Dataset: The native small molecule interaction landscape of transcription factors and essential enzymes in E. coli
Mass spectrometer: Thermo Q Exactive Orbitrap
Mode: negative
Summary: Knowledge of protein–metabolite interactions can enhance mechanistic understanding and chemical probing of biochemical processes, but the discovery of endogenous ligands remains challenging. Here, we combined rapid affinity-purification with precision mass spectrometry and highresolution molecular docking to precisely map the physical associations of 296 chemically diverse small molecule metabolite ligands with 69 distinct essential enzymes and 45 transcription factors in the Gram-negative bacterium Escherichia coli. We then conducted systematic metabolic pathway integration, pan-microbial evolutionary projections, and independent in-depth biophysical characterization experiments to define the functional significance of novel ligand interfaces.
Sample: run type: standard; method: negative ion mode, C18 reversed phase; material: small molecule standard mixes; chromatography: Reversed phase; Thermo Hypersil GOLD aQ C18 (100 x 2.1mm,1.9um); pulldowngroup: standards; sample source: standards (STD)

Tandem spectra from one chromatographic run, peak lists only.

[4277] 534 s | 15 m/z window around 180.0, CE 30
(118.96 56)
(146.96 100)
(150.95 2)
(174.95 6)

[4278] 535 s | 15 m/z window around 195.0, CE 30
(57.03 12)
(59.01 10)
(61.99 49)
(87.01 13)
(108.99 23)
(118.96 12)
(123.01 18)
(125.10 11)
(132.98 24)
(150.99 17)
(152.97 30)
(154.95 22)
(155.11 16)
(160.98 57)
(166.98 19)
(168.96 100)
(182.98 27)
(186.97 11)

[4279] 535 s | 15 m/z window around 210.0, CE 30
(57.03 7)
(59.01 6)
(120.95 6)
(130.98 8)
(144.01 34)
(168.96 84)
(169.96 7)
(170.96 7)
(180.96 8)
(182.98 100)
(183.98 15)
(184.97 9)
(196.99 14)
(197.99 42)
(200.99 11)
(204.03 19)
(207.01 15)
(207.14 8)

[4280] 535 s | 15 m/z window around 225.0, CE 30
(102.99 8)
(112.98 7)
(118.96 5)
(130.98 27)
(131.98 4)
(132.98 14)
(146.96 13)
(152.97 21)
(158.98 14)
(160.98 5)
(164.97 4)
(166.98 23)
(180.96 12)
(194.98 19)
(195.98 4)
(196.99 100)
(197.99 13)
(198.99 7)

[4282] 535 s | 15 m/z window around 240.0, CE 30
(87.01 11)
(102.99 8)
(118.96 23)
(130.98 11)
(132.98 25)
(146.96 100)
(150.99 39)
(152.99 8)
(162.99 9)
(174.95 74)
(181.00 44)
(182.00 8)
(188.97 8)
(196.94 13)
(209.00 58)
(210.00 12)
(210.96 8)
(210.99 12)

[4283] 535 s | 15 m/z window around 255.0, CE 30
(89.01 8)
(102.99 45)
(104.99 7)
(117.00 39)
(120.95 15)
(122.95 7)
(130.98 75)
(131.98 10)
(132.98 12)
(145.00 8)
(148.95 7)
(158.98 19)
(174.99 11)
(188.97 13)
(202.99 10)
(214.99 13)
(230.98 16)
(255.23 100)

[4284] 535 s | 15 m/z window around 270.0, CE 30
(61.99 10)
(96.96 13)
(102.99 33)
(104.98 6)
(114.99 5)
(117.00 14)
(118.97 8)
(122.95 5)
(130.98 100)
(131.98 12)
(132.98 33)
(146.96 33)
(158.98 62)
(159.98 8)
(160.98 15)
(174.95 17)
(220.93 5)
(265.15 10)

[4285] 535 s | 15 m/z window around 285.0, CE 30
(68.99 5)
(80.98 4)
(102.99 11)
(118.96 19)
(130.98 44)
(131.98 7)
(132.98 21)
(146.96 100)
(158.98 21)
(159.98 4)
(160.98 12)
(174.96 74)
(224.98 5)
(248.92 4)
(252.98 10)
(276.92 6)
(283.26 34)
(284.27 7)

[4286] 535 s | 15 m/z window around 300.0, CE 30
(118.96 15)
(146.96 100)
(174.96 72)
(175.96 2)
(220.93 2)
(284.03 5)
(297.15 3)

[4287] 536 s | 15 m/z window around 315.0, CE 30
(57.03 7)
(61.99 11)
(87.01 8)
(96.96 5)
(99.04 8)
(118.96 7)
(146.96 50)
(150.95 15)
(160.98 7)
(174.95 37)
(178.95 11)
(183.01 58)
(184.02 7)
(185.01 4)
(188.97 5)
(191.94 5)
(311.17 100)
(312.17 21)

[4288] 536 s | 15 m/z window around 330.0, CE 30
(57.03 7)
(59.01 5)
(68.99 57)
(87.01 10)
(97.06 5)
(102.99 4)
(146.96 8)
(166.99 30)
(183.01 64)
(184.02 9)
(197.03 6)
(220.93 3)
(236.91 4)
(311.28 3)
(325.18 100)
(326.19 18)
(327.18 6)
(327.31 12)

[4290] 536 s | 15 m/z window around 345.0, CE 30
(57.03 14)
(59.01 9)
(87.01 23)
(102.99 11)
(117.00 12)
(130.98 24)
(132.98 17)
(146.96 31)
(174.96 11)
(183.01 80)
(184.02 11)
(220.93 11)
(266.93 13)
(310.92 8)
(339.20 100)
(339.29 12)
(340.20 32)
(343.30 15)
